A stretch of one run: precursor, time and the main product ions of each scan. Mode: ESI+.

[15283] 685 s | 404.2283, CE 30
58.8632 (702)
68.7655 (755)
86.5763 (744)
326.6685 (1000)

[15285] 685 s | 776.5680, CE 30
86.0965 (133)
146.9821 (214)
184.0732 (1000)
227.2048 (57)
502.3275 (74)
563.5041 (55)
603.5374 (114)
623.5126 (59)
624.5071 (77)
709.4832 (61)

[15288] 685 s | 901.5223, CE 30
184.0733 (1000)
268.7547 (38)
300.0146 (112)
301.0153 (109)
502.3297 (66)
503.3307 (46)
504.3449 (67)
784.5891 (71)

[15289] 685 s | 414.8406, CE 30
57.2012 (742)
59.5865 (571)
89.2208 (590)
119.0860 (1000)
132.1897 (625)

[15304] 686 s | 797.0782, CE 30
86.0962 (33)
124.9996 (17)
184.0733 (1000)
185.0764 (40)

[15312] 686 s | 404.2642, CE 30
71.0823 (766)
91.7466 (707)
108.1760 (810)
122.4348 (723)
214.6423 (1000)

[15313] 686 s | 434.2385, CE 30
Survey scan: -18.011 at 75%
72.3988 (797)
76.8198 (1000)
125.8537 (749)
131.0600 (790)
140.5022 (789)
201.1179 (750)
391.5846 (800)

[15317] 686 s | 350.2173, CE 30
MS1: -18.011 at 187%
50.9591 (918)
111.3471 (909)
137.5042 (829)
238.0241 (1000)

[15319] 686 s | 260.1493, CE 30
52.8433 (688)
59.6169 (675)
70.5790 (696)
155.6656 (882)
164.8682 (1000)

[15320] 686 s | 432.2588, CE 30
77.8804 (465)
88.1120 (1000)
89.8836 (552)
126.1437 (478)
380.7383 (494)

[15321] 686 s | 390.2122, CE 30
71.0851 (176)
149.0234 (1000)
167.0338 (207)
284.9123 (152)

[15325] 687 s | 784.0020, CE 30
86.0962 (23)
124.9996 (14)
184.0733 (1000)

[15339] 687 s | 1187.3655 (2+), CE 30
166.5255 (81)
184.0731 (1000)
459.0766 (85)
502.3330 (189)
504.3446 (127)
623.5034 (191)
624.5028 (92)
747.4959 (91)
806.5674 (278)
807.5591 (119)

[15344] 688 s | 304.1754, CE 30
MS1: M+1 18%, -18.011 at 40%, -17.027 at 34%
54.8360 (1000)
72.5587 (924)

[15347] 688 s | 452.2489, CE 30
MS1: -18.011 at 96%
60.2965 (628)
68.5420 (670)
128.3748 (593)
133.0856 (789)
205.4983 (557)
239.1478 (1000)
361.2709 (565)

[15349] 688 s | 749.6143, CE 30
86.0964 (37)
125.0003 (15)
184.0731 (1000)
185.0767 (288)
186.0777 (202)
187.0810 (27)
301.0821 (10)

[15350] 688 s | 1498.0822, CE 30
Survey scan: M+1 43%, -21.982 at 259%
184.0732 (1000)
343.6761 (100)
444.0653 (110)
623.5030 (154)
624.5060 (175)
748.5166 (105)
806.5654 (99)
808.6000 (105)
950.5306 (89)

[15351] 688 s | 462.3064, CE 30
61.8014 (812)
71.2747 (776)
78.7915 (775)
83.1631 (835)
88.1116 (1000)
118.4657 (798)
247.8685 (800)
285.1094 (884)

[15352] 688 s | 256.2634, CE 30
54.8385 (160)
176.2638 (184)
184.9701 (166)
193.1233 (151)
256.2637 (1000)

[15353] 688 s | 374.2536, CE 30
82.0006 (757)
88.0797 (655)
88.1120 (1000)
228.7830 (675)
347.1845 (675)

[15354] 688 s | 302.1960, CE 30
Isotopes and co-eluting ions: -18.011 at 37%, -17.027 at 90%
210.8623 (1000)

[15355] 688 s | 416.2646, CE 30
84.5184 (999)
132.3302 (881)
151.9840 (977)
295.0162 (1000)

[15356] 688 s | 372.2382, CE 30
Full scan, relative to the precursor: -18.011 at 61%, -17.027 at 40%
83.0905 (706)
88.1121 (1000)
103.9073 (551)
121.0648 (582)
126.1202 (609)

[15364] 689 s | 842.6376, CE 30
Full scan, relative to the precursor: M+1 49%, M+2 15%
124.9997 (14)
184.0731 (1000)
185.0756 (12)
659.4985 (11)
784.5876 (64)

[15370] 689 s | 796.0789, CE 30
86.0962 (30)
124.9997 (15)
184.0733 (1000)

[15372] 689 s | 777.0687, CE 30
86.0964 (159)
86.9812 (112)
100.8828 (104)
146.9822 (287)
184.0732 (1000)
203.8691 (107)
239.1368 (101)
274.3082 (126)
577.5262 (132)
603.5374 (226)

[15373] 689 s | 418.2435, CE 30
73.0860 (818)
98.6497 (895)
181.9764 (1000)

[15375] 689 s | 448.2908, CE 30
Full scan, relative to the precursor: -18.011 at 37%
62.9660 (349)
71.0009 (337)
88.1121 (1000)
389.0478 (341)

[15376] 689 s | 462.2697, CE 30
99.0435 (1000)
102.1268 (892)
215.0680 (854)
416.9008 (872)

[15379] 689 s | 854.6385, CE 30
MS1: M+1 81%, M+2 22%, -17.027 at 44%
146.9816 (147)
154.0665 (115)
184.0730 (1000)
293.8209 (121)
342.3893 (118)
345.6591 (123)
673.5107 (281)

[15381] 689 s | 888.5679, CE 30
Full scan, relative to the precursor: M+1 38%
146.9819 (750)
174.9810 (235)
184.0727 (320)
246.8594 (276)
349.6928 (304)
623.5013 (1000)
747.5024 (560)
806.5659 (616)

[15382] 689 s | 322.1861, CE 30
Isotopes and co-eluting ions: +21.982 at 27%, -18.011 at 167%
99.0018 (1000)
105.1050 (858)
220.2355 (840)
239.8076 (873)

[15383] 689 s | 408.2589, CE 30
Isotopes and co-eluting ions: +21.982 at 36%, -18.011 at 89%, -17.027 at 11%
53.2816 (975)
59.9101 (1000)

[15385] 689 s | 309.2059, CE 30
200.0393 (1000)
223.6892 (951)

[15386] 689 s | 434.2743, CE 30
62.3758 (662)
71.3882 (761)
88.1118 (1000)
97.2695 (602)
101.3916 (712)
108.8903 (688)
111.5213 (666)
251.4726 (745)
284.3261 (655)

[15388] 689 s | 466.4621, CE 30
76.0121 (129)
88.0064 (127)
136.9677 (112)
283.2649 (176)
466.4624 (1000)

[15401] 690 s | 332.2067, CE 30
69.8157 (783)
114.8541 (701)
240.1660 (792)
283.5395 (1000)

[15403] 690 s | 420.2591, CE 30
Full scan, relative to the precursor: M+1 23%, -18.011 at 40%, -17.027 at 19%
56.1095 (751)
74.8616 (773)
86.9390 (804)
96.4755 (1000)
189.0930 (787)
258.8059 (827)

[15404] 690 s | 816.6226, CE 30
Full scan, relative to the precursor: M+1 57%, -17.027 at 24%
148.9993 (15)
150.1145 (16)
180.2277 (17)
184.0731 (1000)
308.6656 (16)
758.5674 (55)

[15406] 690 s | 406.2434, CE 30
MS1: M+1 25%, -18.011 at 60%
56.8519 (822)
75.6500 (969)
97.0658 (854)
109.6778 (966)
134.4164 (1000)

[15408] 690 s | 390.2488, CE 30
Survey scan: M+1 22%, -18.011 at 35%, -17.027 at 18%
83.0233 (174)
138.8240 (162)
149.0231 (1000)
268.7006 (172)

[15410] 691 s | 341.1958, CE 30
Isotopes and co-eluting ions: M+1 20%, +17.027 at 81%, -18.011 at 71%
58.6523 (782)
60.2517 (812)
81.1357 (784)
88.9251 (881)
96.5675 (742)
97.7934 (718)
148.0803 (1000)

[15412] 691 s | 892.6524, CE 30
134.1799 (217)
184.0725 (1000)
581.2442 (247)
853.0952 (245)

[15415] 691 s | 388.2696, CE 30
55.6167 (307)
68.8679 (337)
88.1120 (1000)
133.0865 (335)
347.0522 (335)

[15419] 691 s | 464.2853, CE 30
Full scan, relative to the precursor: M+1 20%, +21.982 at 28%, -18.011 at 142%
50.5157 (877)
75.7700 (904)
207.9249 (935)
212.6866 (803)
217.2870 (1000)
235.6067 (864)

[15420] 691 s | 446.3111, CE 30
76.9167 (854)
88.1121 (1000)
231.9423 (742)
351.2122 (952)

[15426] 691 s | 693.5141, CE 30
84.8671 (378)
156.1653 (480)
166.1617 (420)
264.1394 (390)
282.7722 (412)
336.8073 (361)
552.5010 (1000)

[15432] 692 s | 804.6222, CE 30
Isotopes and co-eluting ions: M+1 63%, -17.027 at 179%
184.0732 (1000)
328.3068 (28)
459.5252 (27)
466.7231 (32)
746.5670 (60)

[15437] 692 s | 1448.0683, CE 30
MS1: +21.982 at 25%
184.0731 (1000)
283.5845 (29)
758.5630 (142)

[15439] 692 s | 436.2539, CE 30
51.7680 (375)
53.6128 (432)
71.2382 (443)
133.5888 (385)
138.2139 (382)
149.0235 (1000)
186.2629 (407)
307.2899 (465)
326.4960 (427)

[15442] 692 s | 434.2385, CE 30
55.0544 (949)
63.4595 (757)
79.8791 (790)
97.8258 (870)
408.1868 (1000)

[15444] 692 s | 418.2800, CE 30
50.3526 (926)
50.5342 (1000)
62.8923 (725)
132.5571 (766)
134.7156 (791)
281.5539 (780)

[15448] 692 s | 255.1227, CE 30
56.0279 (1000)
108.9563 (885)
177.4627 (911)

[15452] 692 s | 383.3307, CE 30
52.1316 (208)
58.0184 (245)
144.6180 (227)
367.8836 (191)
383.3300 (1000)

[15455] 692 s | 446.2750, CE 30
64.0070 (812)
88.1118 (1000)
181.8504 (594)
309.0521 (654)

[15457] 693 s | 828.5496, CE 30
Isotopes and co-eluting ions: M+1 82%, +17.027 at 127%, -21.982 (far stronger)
112.3230 (308)
119.2183 (257)
184.0736 (1000)
272.2566 (310)

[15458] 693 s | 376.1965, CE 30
59.1730 (800)
75.3472 (822)
79.3895 (768)
94.5581 (906)
131.4492 (1000)
226.2329 (796)
364.8354 (816)

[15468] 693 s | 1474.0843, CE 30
184.0731 (1000)
185.0771 (79)
253.0827 (13)
275.9897 (10)
746.5775 (17)
758.5676 (55)
759.5728 (41)
1150.8590 (12)
1304.7174 (14)
1363.1497 (11)

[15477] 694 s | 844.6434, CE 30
146.9817 (541)
167.5622 (179)
184.0740 (1000)
662.5258 (321)

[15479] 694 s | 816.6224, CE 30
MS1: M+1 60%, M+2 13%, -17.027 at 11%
86.0962 (245)
146.9817 (686)
184.0732 (1000)
185.0767 (198)
186.0779 (53)
443.2149 (51)
613.5184 (156)
635.5015 (729)
636.5099 (57)
759.4841 (223)

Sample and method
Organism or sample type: Caenorhabditis elegans
Acquired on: Thermo Orbitrap ID-X Tribrid
Study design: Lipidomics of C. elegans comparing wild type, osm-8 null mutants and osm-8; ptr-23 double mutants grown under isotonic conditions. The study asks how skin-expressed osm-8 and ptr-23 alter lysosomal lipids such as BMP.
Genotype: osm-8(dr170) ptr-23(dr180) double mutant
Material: whole worms (day 1 adults)
Time: day 1 adult
Medium: NGM plates with OP50, 51 mM NaCl
Method: positive mode lipidomics, C18
Study: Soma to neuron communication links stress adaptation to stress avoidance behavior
